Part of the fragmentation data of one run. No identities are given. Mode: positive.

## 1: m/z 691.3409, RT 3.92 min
86.106:243 157.102:305 157.167:175 173.096:165
201.140:184 207.066:189 215.141:999 267.155:175
315.170:208 332.119:167 336.050:208 371.230:189
459.219:186 463.283:189 495.468:173 497.270:175
553.793:205 560.319:173 575.291:167 577.105:197
579.811:184 584.276:184

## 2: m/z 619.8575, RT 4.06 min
86.102:81 89.108:82 120.085:80 148.065:80
169.105:95 171.114:234 207.066:96 229.155:999
230.157:171 239.159:82 245.135:95 318.184:82
328.182:123 329.195:93 389.202:90 401.295:86
415.697:82 425.268:77 441.303:95 476.680:82
524.764:79 525.734:81

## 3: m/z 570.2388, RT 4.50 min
88.050:139 110.077:178 129.079:118 129.104:168
185.162:115 198.143:113 200.058:117 209.102:187
211.108:115 211.188:139 224.164:111 227.090:127
228.059:127 343.127:118 371.258:142 409.246:120
412.256:158 492.275:111 496.273:120 509.714:139
552.226:204 570.241:999

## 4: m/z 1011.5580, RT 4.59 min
189.140:172 204.096:156 205.077:149 354.184:140
373.140:140 415.742:149 459.900:151 462.265:225
463.261:209 478.265:188 480.275:390 481.278:412
494.256:176 496.273:999 497.273:511 498.292:270
499.292:305 680.224:163 706.325:160 884.530:174
885.542:197 994.559:190

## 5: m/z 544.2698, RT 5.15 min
79.079:95 95.093:95 108.979:115 115.966:118
161.055:117 169.105:133 174.091:127 183.069:97
229.156:111 241.189:95 309.217:115 333.250:115
340.268:97 360.988:97 409.174:97 421.138:104
443.302:104 465.283:100 477.288:118 541.241:106
542.255:183 544.271:999

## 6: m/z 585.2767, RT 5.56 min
110.082:157 140.068:159 147.094:143 154.102:157
159.066:150 187.149:131 230.125:138 290.175:136
331.080:147 340.800:136 367.204:138 367.345:159
369.050:147 395.047:145 407.274:136 437.351:157
475.019:131 489.362:154 505.319:133 549.260:220
552.306:164 585.278:999

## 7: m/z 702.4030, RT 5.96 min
116.079:249 120.092:133 143.083:118 158.122:146
176.113:114 229.157:154 262.083:140 264.984:108
328.231:129 332.031:144 333.129:135 333.182:999
334.182:262 373.177:110 383.228:123 429.264:112
441.266:118 474.250:196 483.202:114 587.328:106
588.344:146 665.228:123

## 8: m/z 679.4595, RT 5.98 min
128.073:136 145.047:117 171.111:147 173.098:145
186.123:139 193.127:161 215.094:119 233.166:147
242.147:117 256.177:123 286.122:143 313.277:136
348.925:136 362.026:152 460.893:119 518.331:123
533.547:128 559.194:128 561.307:136 610.200:121
617.271:136 679.455:999

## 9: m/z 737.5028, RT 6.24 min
127.090:96 177.117:109 177.144:112 184.165:94
234.173:91 244.171:123 251.056:99 282.286:93
355.749:94 371.222:101 381.243:118 421.350:110
437.192:415 438.199:166 460.762:132 478.879:105
498.170:91 537.836:91 557.734:93 587.311:104
618.241:97 737.500:999

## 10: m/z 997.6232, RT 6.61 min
100.921:115 140.108:98 184.073:88 229.159:81
316.144:88 327.109:85 360.040:93 385.270:88
482.335:97 502.317:80 511.753:83 520.335:999
521.341:547 522.344:163 542.323:144 543.326:146
544.335:103 547.243:81 566.317:188 568.326:93
591.313:117 847.389:86

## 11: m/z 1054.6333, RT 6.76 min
168.074:97 184.077:499 185.079:93 260.169:64
394.123:74 454.295:68 473.525:61 528.346:87
542.320:85 544.334:92 546.283:82 546.353:999
547.249:73 547.358:413 548.288:89 548.359:142
549.290:62 570.347:62 600.384:63 609.178:124
610.188:79 871.424:65

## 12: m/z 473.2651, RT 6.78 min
98.988:106 120.972:130 121.073:118 130.117:153
132.111:110 179.981:98 184.078:103 192.954:113
216.066:101 228.984:99 259.254:132 270.930:111
311.822:108 313.272:706 313.316:142 353.266:163
369.355:118 415.224:170 433.231:999 434.233:264
449.190:171 467.216:139

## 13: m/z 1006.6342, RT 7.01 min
104.114:100 303.185:25 313.140:38 407.250:26
436.936:26 447.209:24 454.273:24 496.334:26
504.339:76 518.326:85 522.022:29 522.355:999
522.429:61 522.436:90 523.089:25 523.240:45
523.358:353 524.360:118 525.372:28 529.256:31
544.344:35 915.485:24

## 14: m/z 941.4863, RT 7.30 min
184.074:111 198.059:103 210.766:113 341.310:86
431.262:91 454.311:83 467.201:113 478.330:103
478.435:91 490.329:189 493.229:999 494.230:262
496.337:235 496.386:126 497.354:92 506.282:84
537.393:95 539.390:95 558.358:95 565.256:102
654.329:91 937.579:86

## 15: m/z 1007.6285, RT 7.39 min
184.074:148 216.062:33 341.105:28 341.304:306
342.306:77 342.362:27 421.270:48 464.312:166
465.306:65 481.519:28 482.323:999 483.328:348
483.407:50 484.331:114 504.303:79 508.297:32
524.371:174 525.366:43 526.298:115 527.304:48
548.288:30 571.279:37

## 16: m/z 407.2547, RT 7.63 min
53.083:183 94.993:112 113.006:697 132.088:144
137.006:94 148.065:147 151.023:131 154.944:94
169.030:999 184.073:87 207.037:108 207.057:94
223.138:117 238.137:156 274.021:96 289.096:101
291.094:103 297.045:82 317.160:112 342.204:124
345.196:103 350.244:99

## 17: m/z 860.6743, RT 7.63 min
104.113:46 167.982:35 211.113:43 225.135:39
281.031:48 346.168:38 346.266:114 347.270:39
347.280:79 349.271:47 408.314:35 447.256:51
450.063:33 479.919:39 488.308:39 533.589:36
537.393:999 538.396:444 539.389:88 539.502:46
605.540:44 793.387:36

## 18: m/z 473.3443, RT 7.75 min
95.095:110 113.012:118 117.078:146 123.084:112
131.005:136 140.073:114 142.004:106 185.080:106
224.134:116 258.998:112 295.191:128 299.163:108
301.157:124 312.388:158 340.214:142 345.318:122
363.295:106 373.228:108 385.170:161 456.161:118
461.304:124 473.345:999

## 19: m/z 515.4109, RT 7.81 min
89.013:170 98.989:163 103.081:114 109.108:121
115.026:199 126.026:143 143.020:376 144.028:141
155.012:148 166.125:116 168.150:125 173.024:282
237.153:114 239.735:109 267.268:174 341.306:999
342.306:384 343.317:119 344.312:114 377.264:125
415.220:123 459.253:110

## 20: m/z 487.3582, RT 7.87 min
93.082:160 112.118:138 122.112:110 131.085:100
155.088:72 177.115:88 180.902:100 189.022:140
231.040:80 253.148:70 326.140:84 340.224:138
362.318:90 363.280:116 377.152:80 406.112:90
428.048:88 431.385:84 433.179:78 441.280:72
451.350:126 487.359:999

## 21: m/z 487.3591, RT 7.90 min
80.960:94 137.076:84 149.131:71 169.032:80
170.984:114 176.991:82 197.020:110 222.154:85
228.236:78 298.277:112 311.191:68 313.021:71
321.893:66 341.116:71 363.295:75 367.188:84
425.781:91 427.756:82 429.316:69 441.205:66
454.452:92 487.360:999

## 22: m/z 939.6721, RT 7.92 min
135.087:43 313.264:47 323.346:44 421.261:52
421.321:43 425.266:353 426.272:93 427.281:82
441.360:43 493.236:43 496.141:44 499.189:45
499.239:55 537.130:85 537.238:51 537.395:999
538.292:58 538.397:436 539.205:46 539.389:77
541.202:70 541.503:44

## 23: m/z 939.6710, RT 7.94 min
144.027:28 421.305:41 423.221:27 425.264:151
426.262:76 427.219:38 428.276:46 440.246:31
478.140:29 484.227:33 500.205:31 518.323:32
536.316:27 537.393:999 538.398:284 538.461:39
539.128:28 539.194:27 539.393:114 539.456:32
641.191:27 672.697:30

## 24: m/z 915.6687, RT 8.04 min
179.144:45 226.279:38 304.172:32 374.254:34
374.770:34 377.261:49 398.282:34 399.254:52
401.261:116 421.297:35 425.264:35 482.479:36
510.253:40 536.794:32 537.326:34 537.393:999
537.497:34 538.394:390 539.067:32 539.394:153
560.287:43 824.499:32

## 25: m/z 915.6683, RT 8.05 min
176.071:23 187.775:23 306.189:23 357.690:25
386.266:32 391.428:30 401.264:52 402.269:32
415.304:22 465.981:23 515.258:30 536.384:22
536.784:22 537.070:23 537.282:22 537.393:999
538.254:25 538.341:25 538.395:312 539.395:145
540.059:28 540.393:40

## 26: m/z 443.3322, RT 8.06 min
99.049:69 100.052:72 107.093:94 118.917:91
122.039:72 159.121:89 164.028:74 171.121:91
173.103:97 177.173:92 184.964:81 223.096:99
258.045:112 298.272:69 307.178:100 312.040:84
318.279:100 325.924:81 339.942:87 345.229:79
350.155:100 443.333:999

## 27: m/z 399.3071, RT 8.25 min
93.078:128 97.077:128 106.091:96 131.073:117
131.089:111 187.073:111 189.131:105 191.146:102
199.151:94 201.077:128 203.178:126 213.107:117
283.271:137 285.259:124 296.286:139 301.771:102
315.137:117 378.248:145 384.323:100 389.143:109
397.270:145 399.308:999

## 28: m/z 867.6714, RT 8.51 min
86.112:48 144.094:39 191.050:41 228.894:51
240.144:59 295.229:44 325.153:40 337.268:42
350.315:42 373.218:45 381.232:51 400.332:41
457.270:43 527.919:42 535.189:76 537.392:999
537.859:41 538.395:692 539.398:125 541.344:47
541.393:40 864.435:51

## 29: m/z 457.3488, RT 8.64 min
81.080:112 106.077:110 109.112:116 132.102:78
137.099:85 151.155:119 190.104:79 216.075:81
244.057:98 245.033:88 247.097:88 321.276:93
323.150:124 330.929:107 337.196:81 346.139:82
357.300:88 365.290:79 438.209:79 441.231:82
455.211:74 457.350:999

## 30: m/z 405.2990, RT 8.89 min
91.069:132 93.077:118 95.095:140 103.063:126
105.064:136 107.060:116 107.093:118 120.087:999
121.089:104 122.050:93 125.006:102 149.061:104
166.086:177 167.096:337 184.087:114 185.129:87
214.006:114 235.244:158 264.270:183 285.276:138
403.326:100 403.393:144

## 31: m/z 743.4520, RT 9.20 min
73.040:91 73.944:80 138.146:78 177.117:97
184.049:88 184.077:232 221.141:79 259.904:75
263.231:85 269.874:74 281.108:94 309.290:78
382.276:78 383.221:999 384.226:174 385.218:106
401.299:89 403.308:77 405.323:84 537.391:115
599.497:171 603.531:110

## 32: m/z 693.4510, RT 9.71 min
144.118:74 186.126:64 227.132:134 240.301:68
249.113:85 261.181:65 278.126:71 293.128:72
365.309:66 378.009:70 437.209:103 438.216:114
439.153:98 475.301:70 484.362:103 505.343:320
506.351:84 508.212:79 607.836:65 691.451:83
691.525:73 693.454:999

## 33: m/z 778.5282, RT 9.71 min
97.106:94 104.115:103 126.028:402 184.077:999
200.151:96 202.042:104 223.091:103 300.247:93
335.244:97 337.249:232 355.278:143 356.263:126
367.311:100 370.292:93 462.263:274 463.269:107
480.275:300 498.293:136 499.289:148 597.479:146
661.636:127 740.405:104

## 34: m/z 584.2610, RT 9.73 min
71.103:31 157.112:40 184.102:32 204.048:32
239.863:30 245.141:41 271.109:74 276.712:29
284.132:37 286.129:216 286.176:38 287.133:54
288.143:58 299.139:999 300.140:139 301.146:38
301.988:30 390.182:33 415.227:35 429.315:30
511.228:39 559.372:31

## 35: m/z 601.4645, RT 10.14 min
133.089:129 171.067:97 184.899:80 203.078:97
227.129:89 233.072:86 265.070:122 283.935:88
293.173:80 301.095:82 312.937:91 342.369:111
381.174:105 397.222:114 399.279:84 422.714:86
433.370:80 499.427:80 557.453:107 567.390:79
599.418:159 601.464:999

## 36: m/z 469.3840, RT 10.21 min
89.063:68 90.979:81 113.006:76 120.992:60
121.110:92 130.067:77 135.123:65 147.130:81
151.151:93 164.928:72 201.029:69 241.050:75
245.210:68 277.255:71 326.287:93 327.879:73
333.279:73 385.165:72 455.282:81 466.544:79
467.377:67 469.384:999

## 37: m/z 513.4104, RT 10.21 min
106.089:80 124.105:86 163.113:85 185.042:111
190.915:131 195.869:85 217.087:83 238.115:93
240.156:86 245.094:90 247.159:79 261.142:79
313.693:88 344.125:168 346.138:111 385.173:77
389.178:93 399.196:90 426.799:80 441.309:94
511.296:97 513.412:999

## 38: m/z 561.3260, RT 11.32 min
135.034:129 148.991:134 166.015:129 196.981:185
228.137:158 235.132:140 248.995:140 252.896:183
256.962:145 267.116:132 274.878:161 275.115:148
310.312:158 341.010:185 401.188:132 484.080:134
517.333:166 544.506:156 558.590:169 559.384:999
559.515:647 561.324:362

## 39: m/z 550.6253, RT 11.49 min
90.981:101 133.091:100 162.048:92 163.044:104
176.972:83 187.146:85 190.918:98 246.974:94
266.930:98 268.289:109 273.084:92 277.222:85
301.060:85 327.228:83 382.291:83 418.152:94
436.237:94 474.343:86 490.228:92 512.878:88
547.418:101 550.623:999

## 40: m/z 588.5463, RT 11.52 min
87.053:436 117.101:351 122.072:424 138.908:369
157.104:460 176.073:345 176.977:345 200.125:345
203.134:418 250.853:345 263.898:345 284.956:381
352.796:394 393.243:369 419.286:375 503.364:363
518.977:406 554.347:369 564.980:388 585.441:472
585.475:460 588.553:999

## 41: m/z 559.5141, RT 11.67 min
87.053:165 90.981:129 111.116:160 117.063:120
120.071:158 177.112:120 184.891:137 225.037:144
232.008:144 232.093:134 252.968:146 283.108:137
311.146:129 315.068:129 391.827:149 426.971:125
501.224:122 515.367:153 536.358:122 556.365:125
557.486:185 559.517:999

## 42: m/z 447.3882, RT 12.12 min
123.045:200 135.006:160 162.994:154 184.997:152
195.172:157 252.880:146 277.143:165 282.116:160
309.158:144 327.232:146 333.116:146 345.237:171
350.952:181 377.272:154 399.188:160 399.224:176
400.239:152 404.375:176 427.263:162 445.241:999
445.287:241 445.363:238

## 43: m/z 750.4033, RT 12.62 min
151.899:140 189.079:125 205.997:143 209.119:159
216.928:134 223.037:120 238.993:127 274.149:140
283.251:161 287.189:145 293.881:168 310.987:147
347.174:154 358.871:118 362.916:125 404.954:143
709.379:999 710.380:632 711.377:500 712.377:401
747.475:193 748.472:161

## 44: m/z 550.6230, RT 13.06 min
104.999:118 107.975:167 123.086:85 135.012:93
136.097:90 140.968:82 162.050:78 175.046:82
182.952:83 183.041:77 211.002:87 216.071:83
242.264:100 277.059:90 279.091:93 294.272:78
298.348:83 320.968:95 350.107:96 403.287:77
527.037:95 550.626:999

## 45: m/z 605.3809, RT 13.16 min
80.957:89 158.964:68 198.922:83 216.930:68
239.093:76 245.052:90 268.302:82 282.314:154
286.305:68 302.138:74 325.212:78 327.208:95
344.758:68 453.551:68 474.991:74 520.603:69
537.398:999 537.540:78 538.398:185 540.407:106
603.388:94 603.425:158

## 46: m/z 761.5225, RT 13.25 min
101.063:80 106.955:92 124.044:227 150.984:100
184.077:999 185.080:129 216.903:84 216.923:169
226.955:148 242.284:147 247.117:610 247.158:105
248.118:155 294.935:99 352.900:137 430.907:91
491.723:85 496.349:91 537.395:124 538.401:181
758.567:164 759.569:123

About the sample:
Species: Mus musculus
Acquired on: maXis
Sex: female
Health: healthy
Method: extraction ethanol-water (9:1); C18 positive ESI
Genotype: germ free
Extract: ethanol-water (9:1)
Data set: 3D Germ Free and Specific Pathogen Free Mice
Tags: mouse
